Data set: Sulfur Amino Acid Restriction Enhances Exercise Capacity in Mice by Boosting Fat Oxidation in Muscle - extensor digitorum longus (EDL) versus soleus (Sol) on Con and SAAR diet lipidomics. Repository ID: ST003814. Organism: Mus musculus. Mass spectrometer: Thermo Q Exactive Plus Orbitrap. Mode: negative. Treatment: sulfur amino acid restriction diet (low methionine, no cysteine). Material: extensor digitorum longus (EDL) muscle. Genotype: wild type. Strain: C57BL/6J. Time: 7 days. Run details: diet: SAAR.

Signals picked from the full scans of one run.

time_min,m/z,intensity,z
8.26,598.373,1.3e5,-
8.26,313.166,1.2e5,-
8.26,680.380,1.2e5,-
8.26,488.302,1.1e5,-
8.29,331.228,4.5e5,1
8.29,355.204,3.4e5,-
8.29,664.384,2.6e5,-
8.29,583.422,1.8e5,-
8.29,257.022,1.5e5,-
8.29,666.399,1.4e5,-
8.29,512.404,1.2e5,-
8.31,211.170,8.7e5,1
8.31,541.411,2.8e5,1
8.31,553.411,2.4e5,-
8.31,874.472,2.3e5,-
8.31,682.394,2.2e5,-
8.31,526.294,1.9e5,-
8.31,680.415,1.8e5,-
8.31,403.249,1.7e5,-
8.31,555.427,1.6e5,-
8.31,664.418,1.6e5,-
8.33,407.317,6.6e5,1
8.33,569.223,3.0e5,-
8.33,662.366,2.9e5,1
8.33,396.320,2.7e5,-
8.33,506.325,2.7e5,1
8.33,523.400,2.2e5,-
8.33,690.399,2.0e5,-
8.33,556.319,1.6e5,-
8.33,403.285,1.2e5,-
8.36,299.223,1.0e6,1
8.36,277.166,9.0e5,-
8.36,251.129,6.3e5,-
8.36,489.260,5.7e5,1
8.36,413.328,4.7e5,1
8.36,339.054,2.2e5,-
8.36,365.306,2.2e5,-
8.36,351.173,2.0e5,-
8.36,460.283,1.7e5,-
8.36,457.367,1.6e5,-
8.36,540.332,1.5e5,-
8.36,557.352,1.4e5,-
8.36,527.432,1.3e5,-
8.38,223.028,3.9e5,-
8.38,511.401,3.2e5,-
8.38,357.208,3.0e5,-
8.38,411.179,2.2e5,-
8.38,239.060,1.3e5,-
8.38,531.306,1.3e5,-
8.38,338.213,1.2e5,-
8.40,453.359,6.5e5,-
8.40,411.348,5.7e5,1
8.40,427.343,5.7e5,1
8.40,704.415,2.3e5,-
8.40,413.364,1.8e5,-
8.40,390.268,1.5e5,-
8.40,484.373,1.2e5,-
8.40,285.186,1.2e5,-
8.40,351.231,1.1e5,-
8.43,341.306,8.8e5,1
8.43,323.259,3.4e5,-
8.43,421.333,2.9e5,-
8.43,419.280,1.4e5,-
8.43,474.343,1.2e5,-
8.45,538.351,5.8e5,-
8.45,341.212,5.0e5,1
8.45,345.243,3.9e5,1
8.45,962.557,2.6e5,-
8.45,540.368,2.6e5,-
8.45,611.454,1.2e5,-
8.47,478.294,5.5e5,1
8.47,441.359,3.9e5,1
8.47,223.170,2.9e5,-
8.47,454.362,1.7e5,-
8.47,942.535,1.6e5,1
8.50,568.363,5.0e5,1
8.50,421.294,4.8e5,1
8.50,363.254,2.3e5,-
8.50,297.411,2.1e5,-
8.50,428.337,2.0e5,-
8.50,357.301,1.6e5,-
8.50,339.493,1.5e5,-
8.52,687.412,7.4e5,-
8.52,723.389,3.9e5,1
8.52,375.267,3.1e5,-
8.52,750.407,2.4e5,1
8.52,269.155,1.6e5,-
8.52,793.439,1.6e5,-
8.52,506.289,1.4e5,-
8.54,351.291,4.8e5,1
8.54,257.819,1.5e5,-
8.57,391.284,2.6e5,-
8.57,235.170,2.3e5,-
8.57,486.379,2.0e5,-
8.57,708.446,1.8e5,1
8.57,255.822,1.7e5,-
8.57,264.161,1.7e5,-
8.57,859.481,1.6e5,-
8.57,425.364,1.3e5,-
8.57,537.416,1.3e5,-
